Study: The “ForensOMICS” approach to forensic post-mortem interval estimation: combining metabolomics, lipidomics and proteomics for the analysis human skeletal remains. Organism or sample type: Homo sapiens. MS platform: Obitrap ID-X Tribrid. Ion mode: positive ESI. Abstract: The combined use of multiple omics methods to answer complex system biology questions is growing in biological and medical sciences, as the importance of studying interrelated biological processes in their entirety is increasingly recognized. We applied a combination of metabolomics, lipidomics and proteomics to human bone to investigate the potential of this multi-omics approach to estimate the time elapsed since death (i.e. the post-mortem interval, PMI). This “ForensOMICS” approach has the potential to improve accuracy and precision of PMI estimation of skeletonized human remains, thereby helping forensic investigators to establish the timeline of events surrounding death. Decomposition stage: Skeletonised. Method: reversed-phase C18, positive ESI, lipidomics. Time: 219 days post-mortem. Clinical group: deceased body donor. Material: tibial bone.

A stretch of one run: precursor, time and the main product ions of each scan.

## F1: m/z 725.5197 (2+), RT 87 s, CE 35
133.0855|240
137.7386|74
155.4374|71
173.0624|90
173.4623|999
177.1116|121
185.3408|82
243.2149|109
266.7316|80
278.9417|86
293.2018|98
327.3833|92
348.6707|81
348.6986|88
370.4244|87
431.2651|85
468.7579|99
1392.1401|100

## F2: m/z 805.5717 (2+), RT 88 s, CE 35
139.0693|82
144.6590|88
150.8126|97
161.4096|86
173.4571|999
173.4665|425
233.7605|116
237.0171|119
243.2471|111
255.2169|131
263.6044|124
1326.4963|132
1526.0668|141

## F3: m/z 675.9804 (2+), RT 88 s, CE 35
125.3628|189
133.0854|233
152.2621|177
157.3595|200
168.4152|199
173.4565|999
173.4660|842
180.1865|198
193.8981|210
199.5059|233
255.6971|249
334.6396|235
344.4595|267
627.0062|239
860.1738|277
1063.8564|250
1111.8804|242

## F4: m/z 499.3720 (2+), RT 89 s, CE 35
130.2676|220
133.0853|277
147.3366|257
147.3455|321
147.3560|764
147.3653|426
147.3750|305
147.4115|222
173.4570|999
173.4664|467
270.2555|208
294.8778|579
320.4044|217
340.0399|242
362.8650|257
627.4213|225
826.6992|310
881.6919|248

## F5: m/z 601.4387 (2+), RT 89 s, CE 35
133.0855|286
173.4622|999
177.1114|155
185.8707|94
221.6413|91
224.2996|79
292.6934|81
347.7748|89
417.2589|98
432.0352|101
432.3916|91
476.1448|100
603.4072|166
669.9866|109
807.8153|106
823.3741|122
1104.2394|111
1174.1490|112

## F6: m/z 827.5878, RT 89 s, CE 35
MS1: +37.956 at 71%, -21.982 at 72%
89.0593|662
96.1033|539
101.8689|567
108.0331|632
134.0725|776
146.9615|714
184.1032|927
264.8838|874
430.0506|999

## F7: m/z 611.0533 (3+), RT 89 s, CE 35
159.5760|68
173.4575|999
173.4671|307
177.1117|349
199.1238|89
205.3212|80
221.1384|196
229.6514|91
243.1520|110
246.0746|79
446.2555|80
504.9569|82

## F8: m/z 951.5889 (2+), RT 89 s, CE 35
158.6714|55
170.6192|66
173.4627|999
184.8029|51
214.2757|58
227.9042|54
268.6143|73
279.5110|66
326.1390|68
358.1979|60
401.4966|65
603.2536|66
689.9413|66
1412.2444|90

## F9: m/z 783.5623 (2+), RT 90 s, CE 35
133.0855|114
133.2890|65
134.1475|59
161.6342|60
173.4613|999
189.6404|63
189.9855|67
215.0952|72
224.9507|71
249.7495|75
259.3961|64
307.6872|83
425.7307|94
445.0868|83
486.6664|86
697.2628|94
721.0914|84

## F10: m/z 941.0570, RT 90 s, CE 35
96.9932|504
98.8581|552
103.9483|561
125.9001|651
132.9717|744
159.1353|866
161.1021|786
164.1692|803
183.9252|822
184.8302|872
603.7410|999
799.3890|977

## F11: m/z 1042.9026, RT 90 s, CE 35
136.0765|508
155.9990|535
162.1120|553
224.2414|999
247.9204|829
254.9038|734
704.7165|788
771.8600|832
793.9865|939

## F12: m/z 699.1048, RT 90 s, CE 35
87.8936|320
89.0599|999
98.9641|309
133.0864|902
176.1866|398
380.9581|353
561.5148|498
579.8369|389
624.6211|409
634.3295|369

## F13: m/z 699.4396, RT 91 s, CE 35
87.0443|536
89.0600|999
112.1478|419
133.0859|592
154.8092|370
629.9766|504

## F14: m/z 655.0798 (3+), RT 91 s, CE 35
158.3750|190
173.4554|689
173.4650|999
177.1116|708
180.5396|195
207.4077|222
221.1379|264
239.8416|225
323.9686|258
583.5811|347
605.2097|277

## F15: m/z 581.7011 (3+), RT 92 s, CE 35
147.0877|130
155.0992|133
173.4552|537
173.4648|999
177.1118|464
199.1246|157
221.1386|246
235.0462|148
243.8494|146
338.1172|139
362.3864|153
449.7489|178
505.6351|158
641.0337|174
773.1886|175
987.4473|157
1411.5887|156

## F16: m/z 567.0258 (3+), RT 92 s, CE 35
165.3369|132
173.4551|376
173.4644|999
177.1118|587
180.4913|152
199.1249|169
221.1383|297
278.4945|153
449.2550|147
712.9947|142
764.5275|153
785.1415|144
883.5362|146
972.6898|140
1094.0901|153
1282.4709|154
1540.4426|188
1588.6895|165

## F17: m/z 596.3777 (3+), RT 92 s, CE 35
171.5356|94
173.4626|999
177.1119|486
218.9844|99
219.0002|98
221.1376|250
240.0175|106
318.3248|116
408.3547|106
521.8079|147
544.9140|148
668.1094|130
732.9806|123
967.9213|123
1093.0212|120
1436.8400|120
1605.5623|134
1642.3308|170

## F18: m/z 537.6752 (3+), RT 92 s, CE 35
155.0991|324
173.4559|852
173.4659|756
177.1116|999
199.1246|261
221.1381|659
221.6394|372
243.1515|258
265.1647|452
269.1942|227
513.1462|199
723.4350|230
763.0169|201
792.9014|198
881.8779|205
963.9292|217
1033.5264|201
1102.8875|255

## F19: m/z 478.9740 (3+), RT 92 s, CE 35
133.0855|999
147.3302|79
147.3376|79
147.3485|104
147.3583|266
147.3682|131
147.3789|74
155.0984|86
173.4547|130
173.4639|420
177.1116|456
199.1246|153
211.0815|73
221.1378|160
243.1508|118
283.1751|88
590.8658|75
591.3587|84

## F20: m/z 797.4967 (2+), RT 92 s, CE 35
133.0855|754
135.3553|57
138.0255|57
146.9318|61
173.4601|999
175.0963|76
177.1118|372
182.2313|63
221.1377|340
318.5101|68
353.2173|138
360.6897|73
418.9989|65
571.4636|70
788.9783|124
797.4937|213
888.7645|83
1079.4941|85

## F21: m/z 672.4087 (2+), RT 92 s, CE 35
131.0695|60
133.0855|999
155.0698|70
173.4549|196
173.4645|440
177.1118|354
221.1376|78
239.1485|91
241.2157|215
283.1747|166
327.1997|90
331.1744|87
371.2291|89
415.2528|141
459.2797|346
503.3037|62
631.3661|61
655.4585|133

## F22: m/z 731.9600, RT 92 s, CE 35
87.0444|233
89.0600|999
90.0634|49
102.0680|52
113.0603|42
117.0914|60
131.0706|76
133.0865|809
134.0897|40
155.0992|47
161.1175|48
177.1129|426
199.1263|122
219.1230|45
221.1396|152
283.1763|66
353.2191|52
456.1119|41

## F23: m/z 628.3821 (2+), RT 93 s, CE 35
133.0855|999
147.3560|164
147.3658|93
155.0699|95
173.4601|367
177.1117|363
195.1221|104
221.1378|145
239.1486|115
241.2158|256
283.1747|133
327.2008|142
331.1755|97
415.2534|440
419.2282|107
429.2317|93
611.3535|155
611.4339|152

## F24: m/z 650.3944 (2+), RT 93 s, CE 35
131.0700|75
133.0855|999
137.0592|114
173.4534|109
173.4625|549
177.1117|492
195.1219|98
239.1483|202
283.1745|209
287.1489|133
327.2006|176
331.1738|101
371.2271|195
375.2011|107
415.2542|153
419.2293|82
459.2790|127
507.2784|85

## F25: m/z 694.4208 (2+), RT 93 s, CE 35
133.0855|999
155.0696|94
173.4586|752
175.0957|125
177.1116|416
195.1222|142
239.1485|175
283.1745|226
287.1489|161
327.2005|194
375.2022|130
415.2546|99
419.2267|126
459.2790|98
677.3907|120
882.5995|89
1022.2848|101
1276.7634|95

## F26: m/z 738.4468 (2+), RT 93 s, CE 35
133.0855|999
147.3390|142
147.3488|226
147.3587|390
147.3790|120
173.4596|901
177.1117|431
203.9154|126
230.6575|115
234.2231|111
239.1487|208
283.1744|218
327.2002|304
353.6161|115
371.2259|227
417.2966|125
584.2462|127
1100.7751|119

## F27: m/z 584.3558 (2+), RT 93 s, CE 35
111.0435|80
133.0855|999
173.4589|450
173.4679|92
177.1116|298
195.1221|117
239.1483|141
241.2158|274
243.1215|92
283.1745|218
287.1487|90
327.2014|183
331.1753|82
371.2275|620
385.2069|134
567.3278|85
567.4077|176
567.4491|135

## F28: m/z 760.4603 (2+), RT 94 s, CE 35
131.0699|170
133.0854|808
134.0888|110
173.4621|999
177.1115|247
180.2807|86
233.4981|89
239.2485|94
241.2155|171
256.1179|106
283.1729|137
295.7029|108
378.2073|105
415.2560|111
419.2283|115
547.3320|394
743.5105|169

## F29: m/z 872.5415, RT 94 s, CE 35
99.0270|339
133.0855|999
171.0755|547
171.2052|589
341.7030|792
517.3318|754
872.5402|809

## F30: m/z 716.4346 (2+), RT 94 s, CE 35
131.0699|75
133.0855|999
137.0589|67
173.4561|338
173.4660|310
177.1116|274
241.2160|174
283.1754|121
287.1484|78
327.2007|126
331.1740|80
371.2273|112
375.2003|86
419.2270|75
459.2807|61
503.3048|306
699.4786|90
1049.2897|72
